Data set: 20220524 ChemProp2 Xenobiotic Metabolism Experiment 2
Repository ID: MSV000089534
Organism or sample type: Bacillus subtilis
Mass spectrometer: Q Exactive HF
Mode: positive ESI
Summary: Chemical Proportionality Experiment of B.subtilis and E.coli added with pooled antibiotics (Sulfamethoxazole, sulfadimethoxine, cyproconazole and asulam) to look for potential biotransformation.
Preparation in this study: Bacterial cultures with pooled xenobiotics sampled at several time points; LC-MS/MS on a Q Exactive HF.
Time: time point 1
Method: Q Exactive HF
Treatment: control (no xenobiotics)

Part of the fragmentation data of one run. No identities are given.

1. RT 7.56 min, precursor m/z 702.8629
362.9251:5 303.3426:2 226.9514:100 211.0460:1 158.9640:62 131.1350:1 91.8658:1 90.9771:69 85.0807:1 50.9765:1

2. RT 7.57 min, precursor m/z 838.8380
650.7593:2 624.3530:2 430.9105:5 362.9257:16 329.7436:2 303.3424:3 303.3034:3 294.9380:5 226.9736:2 226.9513:100 158.9639:50 90.9771:45 74.0965:2

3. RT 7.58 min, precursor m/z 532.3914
532.3940:28 303.3118:17 244.7346:6 74.0970:100 61.9659:6 57.0704:12

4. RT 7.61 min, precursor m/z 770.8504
473.0993:2 430.9140:2 400.0656:1 362.9260:11 294.9393:4 226.9513:100 170.9405:1 158.9640:53 117.1260:1 104.1071:5 90.9770:61 82.1180:1

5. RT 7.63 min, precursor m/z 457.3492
457.3523:100 303.3419:13 303.3078:11 58.9963:6 52.9534:5

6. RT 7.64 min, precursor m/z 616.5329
605.7151:5 527.7457:4 279.2211:4 266.2796:3 245.1651:4 226.9527:6 218.9201:7 216.9216:4 158.9637:4 154.8612:4 90.9770:11 82.9455:6 80.9483:6 74.0970:100 57.0705:10

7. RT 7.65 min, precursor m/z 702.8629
362.9257:4 303.3413:3 294.9393:3 226.9512:100 213.9696:1 158.9640:59 90.9770:72

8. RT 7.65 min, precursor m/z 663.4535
607.3885:7 593.1642:2 551.3287:32 495.2653:100 439.2029:73 383.1402:62 327.0780:43 307.1100:2 303.3177:8 289.9448:2 251.0456:3 192.2108:2 137.0658:4 136.0616:55 106.0026:2 57.0705:34 55.0284:3

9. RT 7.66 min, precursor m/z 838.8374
771.6896:2 720.9689:2 613.9725:2 532.0125:2 430.9116:5 384.1483:2 362.9257:18 303.3244:4 294.9380:6 226.9513:100 158.9640:54 90.9770:43 74.0968:4 60.8949:2

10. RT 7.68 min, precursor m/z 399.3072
399.3090:100 389.9973:5 225.2825:5 224.8705:11 224.8493:6 76.8974:6

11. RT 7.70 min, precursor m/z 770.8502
722.2294:2 430.9114:3 362.9269:10 303.3309:6 294.9375:4 226.9714:1 226.9512:100 158.9640:61 104.1072:3 92.9356:1 90.9771:65

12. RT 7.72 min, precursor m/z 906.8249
668.5782:2 430.9110:8 362.9259:21 303.3196:5 294.9387:6 226.9514:100 167.0552:2 158.9639:53 91.0576:4 90.9770:45

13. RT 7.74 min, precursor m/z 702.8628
647.4188:1 444.7018:1 362.9255:3 303.3511:1 303.3175:2 294.9390:3 226.9513:100 158.9640:62 90.9771:69 83.0603:1

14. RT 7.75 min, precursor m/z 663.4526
607.3913:7 551.3293:36 551.2406:2 495.2654:100 495.1824:4 464.8948:2 447.0523:2 439.2025:67 383.1402:49 383.0842:3 332.6666:2 327.0776:43 303.3186:3 299.8492:2 251.0466:3 147.1165:2 137.0653:5 136.0617:32 90.9777:2 57.0705:26 55.0283:4

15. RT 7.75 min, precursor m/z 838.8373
795.4440:2 774.7512:2 439.9055:2 430.9100:4 362.9261:16 303.3395:3 294.9393:6 226.9513:100 158.9641:51 90.9771:47 74.0973:2

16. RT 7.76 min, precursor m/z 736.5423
663.4557:1 607.3915:4 551.3277:5 495.2656:11 439.2024:7 383.1398:4 327.0783:2 74.0970:100 57.0705:14

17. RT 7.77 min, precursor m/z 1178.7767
588.7151:4 498.9040:5 430.9120:23 362.9255:27 332.9930:3 303.3233:3 294.9368:5 286.9980:3 226.9514:100 158.9639:36 90.9769:19

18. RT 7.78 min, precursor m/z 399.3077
399.3087:100 303.3342:6 267.1311:4 218.0352:28 218.0076:18 211.9787:4 80.0938:5 74.0968:4

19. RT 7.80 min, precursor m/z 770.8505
362.9251:11 294.9376:3 279.7732:1 250.9724:1 226.9513:100 221.9285:2 220.1584:10 158.9640:57 104.1070:3 94.9176:1 90.9771:61 74.0963:2 58.0624:1

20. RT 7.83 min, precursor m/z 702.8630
362.9255:5 303.3409:2 303.3069:2 294.9392:2 274.1963:1 226.9512:100 163.8091:1 159.9252:1 158.9640:55 90.9770:65 70.0327:1

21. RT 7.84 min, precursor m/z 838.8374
720.4414:2 681.4053:2 430.9129:5 362.9256:18 303.3365:5 294.9391:7 226.9716:1 226.9513:100 158.9640:48 127.9819:2 90.9771:44 74.0972:2

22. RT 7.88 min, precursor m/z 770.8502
547.0924:1 430.9128:3 362.9250:10 303.3439:1 303.3082:2 294.9377:4 226.9728:1 226.9512:100 220.1501:7 158.9640:57 104.1070:4 90.9770:57 88.0802:1

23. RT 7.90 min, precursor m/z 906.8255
601.3478:2 430.9134:8 418.3528:2 397.7216:2 362.9265:21 294.9395:5 226.9716:1 226.9512:100 221.1841:7 182.8367:2 158.9640:49 90.9770:43 82.9245:1

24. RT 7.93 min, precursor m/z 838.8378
720.2993:3 430.9124:5 362.9255:17 303.3261:5 294.9382:6 267.2762:1 239.8169:2 226.9727:1 226.9512:100 158.9639:54 97.9973:1 90.9770:46 74.0966:2

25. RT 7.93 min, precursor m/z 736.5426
696.1011:1 607.3900:2 598.7131:1 551.3275:5 495.2655:10 439.2030:6 423.7598:1 383.1373:4 327.0778:2 303.3143:2 251.1296:1 226.9519:1 158.9645:1 135.0028:2 90.9769:2 74.0970:100 57.0705:14

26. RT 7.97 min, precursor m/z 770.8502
630.1337:1 430.9143:1 362.9256:9 303.3399:1 294.9379:2 226.9511:100 217.8796:5 217.8523:6 158.9639:56 104.1069:3 90.9770:61

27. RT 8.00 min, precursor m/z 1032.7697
906.1027:3 761.0034:3 488.8699:4 430.9111:7 420.8850:25 395.7847:3 362.9256:12 352.8958:27 294.9380:6 284.9933:7 284.9109:3 255.8557:3 226.9513:100 224.8631:8 216.9226:55 158.9638:44 149.0186:6 107.0600:3 90.9770:45 80.9484:18

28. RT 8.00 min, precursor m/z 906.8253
722.3356:1 430.9133:7 362.9256:20 303.3255:3 294.9386:6 226.9512:100 158.9639:50 90.9770:43

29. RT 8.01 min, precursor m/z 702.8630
362.9263:6 294.9382:2 226.9513:100 158.9640:58 90.9771:68

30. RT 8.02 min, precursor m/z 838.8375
430.9134:5 362.9255:18 294.9380:5 226.9511:100 158.9639:50 90.9770:47

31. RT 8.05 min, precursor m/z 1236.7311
908.0167:2 720.9000:2 692.8353:2 624.8472:3 556.8591:9 488.8724:16 430.9130:15 420.8844:41 410.8529:2 362.9262:16 352.8973:29 303.3530:4 303.3160:4 294.9792:2 294.9395:5 284.9926:6 284.9098:3 226.9512:100 216.9226:57 212.9586:2 189.2060:2 174.9735:2 158.9639:38 149.0181:5 90.9770:28

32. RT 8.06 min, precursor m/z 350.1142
309.0879:15 309.0508:1 268.0615:100 251.0350:4 245.0452:2 229.0146:10 228.0193:8 227.0348:12 221.9876:3 210.0085:3 204.0193:2 186.9927:3 138.9925:3 121.9662:2

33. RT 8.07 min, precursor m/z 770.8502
430.9116:3 362.9254:10 294.9380:3 226.9512:100 217.8621:4 158.9640:55 90.9770:62

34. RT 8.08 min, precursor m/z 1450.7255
1192.9763:7 720.9211:6 566.8972:10 562.6509:5 498.9002:18 430.9113:44 397.3775:5 391.2621:5 362.9252:29 303.3528:10 303.3132:16 226.9515:100 168.1435:5 161.0756:5 158.9635:26

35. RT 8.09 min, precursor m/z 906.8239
430.9135:11 362.9261:24 303.3346:6 294.9392:4 226.9512:100 223.8555:2 218.9194:2 158.9640:51 140.0103:2 135.1300:2 129.9968:3 90.9771:45 85.9148:2 84.0012:2 81.0651:2 66.0616:2

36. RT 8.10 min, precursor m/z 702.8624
660.2114:2 640.3996:2 529.9468:2 442.1860:2 362.9240:4 358.3405:2 294.9384:3 226.9514:100 180.0170:2 178.0110:2 158.9639:57 123.0895:2 90.9771:62 87.9607:2

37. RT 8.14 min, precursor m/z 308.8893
268.0619:62 229.0136:14 228.0187:16 227.0339:20 224.8477:13 220.8826:8 159.9688:9 159.9219:6 121.9657:8 113.9633:8 90.9770:100

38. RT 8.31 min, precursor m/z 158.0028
148.0184:5 130.0082:1 125.0025:100 120.0234:2 113.0598:2 106.9922:24 97.0079:37 78.9976:10 72.0814:2

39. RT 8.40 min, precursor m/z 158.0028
148.0182:4 125.0025:100 120.0236:1 113.0597:2 106.9922:24 97.0079:37 78.9975:9 72.0812:2

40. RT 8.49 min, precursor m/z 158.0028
148.0184:5 130.0082:1 125.0026:100 120.0238:1 113.0598:3 106.9922:23 97.0079:37 78.9975:11 72.0815:3

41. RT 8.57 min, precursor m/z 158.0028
148.0183:4 125.0025:100 120.0239:1 113.0599:3 106.9921:23 97.0079:35 78.9975:8 72.0813:3

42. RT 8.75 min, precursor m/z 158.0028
152.9968:1 148.0180:4 125.0025:100 120.0236:1 113.0598:3 112.0759:1 106.9922:23 97.0079:36 78.9975:10 72.0815:3

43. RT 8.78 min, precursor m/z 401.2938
224.8063:18 204.0590:7 183.1610:10 88.8973:6 74.0970:100

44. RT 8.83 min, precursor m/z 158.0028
148.0181:3 127.0068:1 125.0025:100 120.0235:1 113.0599:3 112.0759:1 106.9921:24 97.0079:39 95.0494:1 78.9975:10 72.0812:4

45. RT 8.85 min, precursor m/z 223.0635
207.0311:58 166.0333:40 143.1573:35 137.9956:43 114.9461:45 91.0575:100 73.0473:85

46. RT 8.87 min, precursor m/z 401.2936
356.0098:6 300.0519:6 242.3046:5 224.8148:14 221.8302:7 183.1620:11 97.9786:6 74.0970:100

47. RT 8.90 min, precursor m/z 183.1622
177.9568:18 159.9694:17 159.9459:8 155.9742:39 155.1170:5 141.9595:7 140.9836:15 140.9518:5 139.9825:9 132.9588:20 131.9742:48 117.9663:10 116.9667:12 114.9713:5 114.9489:8 113.9639:65 105.0343:6 102.9488:12 96.9381:8 90.9483:12 74.0969:100 72.9378:19 57.0706:7

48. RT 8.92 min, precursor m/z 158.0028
148.0188:3 125.0025:100 116.9665:1 113.0598:4 112.0761:1 106.9922:23 97.0079:35 95.0493:1 78.9975:8 72.0814:3

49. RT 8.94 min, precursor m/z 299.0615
299.0613:100 283.0300:18 281.0518:6 224.7998:17 56.9957:6

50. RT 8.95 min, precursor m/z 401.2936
224.8074:14 187.2110:6 183.1617:17 74.0970:100 67.0080:7

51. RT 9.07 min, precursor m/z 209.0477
209.0475:100 207.0307:56 68.0824:47
